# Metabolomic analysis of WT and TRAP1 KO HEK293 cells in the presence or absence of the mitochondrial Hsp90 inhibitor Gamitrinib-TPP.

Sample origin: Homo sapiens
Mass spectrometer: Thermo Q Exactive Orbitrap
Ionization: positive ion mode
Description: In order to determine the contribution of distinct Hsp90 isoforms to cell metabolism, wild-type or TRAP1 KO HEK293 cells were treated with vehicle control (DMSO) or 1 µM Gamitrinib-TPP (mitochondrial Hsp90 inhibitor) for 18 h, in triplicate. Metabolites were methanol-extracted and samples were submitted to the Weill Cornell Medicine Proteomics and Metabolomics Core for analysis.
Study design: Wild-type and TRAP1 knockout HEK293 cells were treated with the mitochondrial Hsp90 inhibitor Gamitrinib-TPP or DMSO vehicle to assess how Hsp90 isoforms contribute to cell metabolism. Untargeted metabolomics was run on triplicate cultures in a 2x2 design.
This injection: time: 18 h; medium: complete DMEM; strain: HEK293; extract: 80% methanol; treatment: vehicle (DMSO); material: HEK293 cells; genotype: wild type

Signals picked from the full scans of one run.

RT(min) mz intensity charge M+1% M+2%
12.85 353.921 1.6e5 - - -
12.85 146.980 8.2e4 - - -
12.85 578.775 8.1e4 - - -
12.85 263.028 7.3e4 - - -
12.85 654.770 7.3e4 - - -
12.85 162.112 5.8e4 - - -
12.85 562.816 5.0e4 - - -
12.85 536.819 4.9e4 - - -
12.85 218.943 4.8e4 - - -
12.85 116.011 3.5e4 - - -
12.85 671.797 3.3e4 - - -
12.85 323.091 2.8e4 - - -
12.85 680.767 2.6e4 - - -
12.85 148.054 2.5e4 - - -
12.85 373.911 2.4e4 - - -
12.85 539.837 2.4e4 - - -
12.85 120.966 2.3e4 - - -
12.85 430.861 2.0e4 - - -
12.87 454.816 6.3e4 - - -
12.87 194.036 3.5e4 - - -
12.87 192.023 3.2e4 - - -
12.87 492.008 3.1e4 - - -
12.87 294.938 2.1e4 - - -
12.87 256.928 2.1e4 - - -
12.87 316.961 1.8e4 - - -
12.87 409.941 1.8e4 - - -
12.89 531.864 6.4e4 - - -
12.91 414.884 6.9e4 1 17 -
12.91 206.066 5.4e4 - - -
12.91 260.053 4.5e4 - - -
12.91 154.086 2.2e4 - - -
12.91 337.893 1.9e4 - - -
12.93 460.824 2.0e5 1 7 -
12.93 283.019 7.4e4 - - -
12.93 476.799 3.8e4 - - -
12.93 816.685 3.2e4 - - -
12.93 634.796 2.8e4 - - -
12.93 374.850 2.3e4 - - -
12.93 413.887 1.9e4 - - -
12.93 186.185 1.9e4 - - -
12.96 278.063 5.3e4 - - -
12.96 100.039 3.2e4 - - -
12.98 243.026 1.2e5 - - -
12.98 242.642 8.1e4 2 24 -
12.98 498.809 6.9e4 - - -
12.98 656.779 2.3e4 - - -
12.98 584.798 2.0e4 - - -
12.98 440.839 1.8e4 - - -
13.00 291.130 1.4e5 - - -
13.00 436.879 3.9e4 - - -
13.00 698.734 3.7e4 - - -
13.00 702.749 3.4e4 - - -
13.00 482.806 3.2e4 - - -
13.00 410.123 2.4e4 - - -
13.00 724.731 2.0e4 - - -
13.00 379.128 1.8e4 - - -
13.02 676.752 6.3e4 - - -
13.02 324.129 6.2e4 - - -
13.02 558.801 3.1e4 - - -
13.04 358.876 2.6e5 1 6 -
13.04 338.902 7.5e4 - - -
13.04 396.861 4.7e4 - - -
13.04 600.756 2.6e4 - - -
13.04 838.668 2.2e4 - - -
13.04 617.827 2.2e4 - - -
13.06 600.800 2.8e4 - - -
13.06 580.783 2.1e4 - - -
13.09 240.925 2.1e5 - - -
13.09 261.037 1.1e5 - - -
13.09 460.867 4.5e4 - - -
13.09 256.899 3.4e4 - - -
13.09 397.145 3.2e4 - - -
13.09 436.866 2.8e4 - - -
13.09 168.077 2.6e4 - - -
13.09 111.067 1.9e4 - - -
13.11 158.922 7.3e4 - - -
13.11 131.162 5.0e4 - - -
13.11 219.005 3.9e4 - - -
13.11 458.861 3.1e4 - - -
13.11 282.924 3.1e4 - - -
13.11 622.782 3.0e4 - - -
13.11 198.168 2.7e4 - - -
13.11 379.916 2.0e4 - - -
13.11 464.839 1.8e4 - - -
13.13 424.156 3.8e4 - - -
13.13 96.056 2.9e4 - - -
13.13 237.016 2.7e4 - - -
13.13 154.061 1.9e4 - - -
13.13 290.063 1.9e4 - - -
13.15 367.135 1.5e5 1 14 -
13.15 265.056 3.2e4 - - -
13.15 416.872 2.8e4 - - -
13.15 534.856 2.0e4 - - -
13.15 384.872 1.9e4 - - -
13.17 305.080 1.5e5 1 14 -
13.17 273.037 1.3e5 - - -
13.17 291.048 4.6e4 - - -
13.17 389.117 1.9e4 - - -
13.19 243.074 1.9e5 - - -
13.19 313.029 5.6e4 - - -
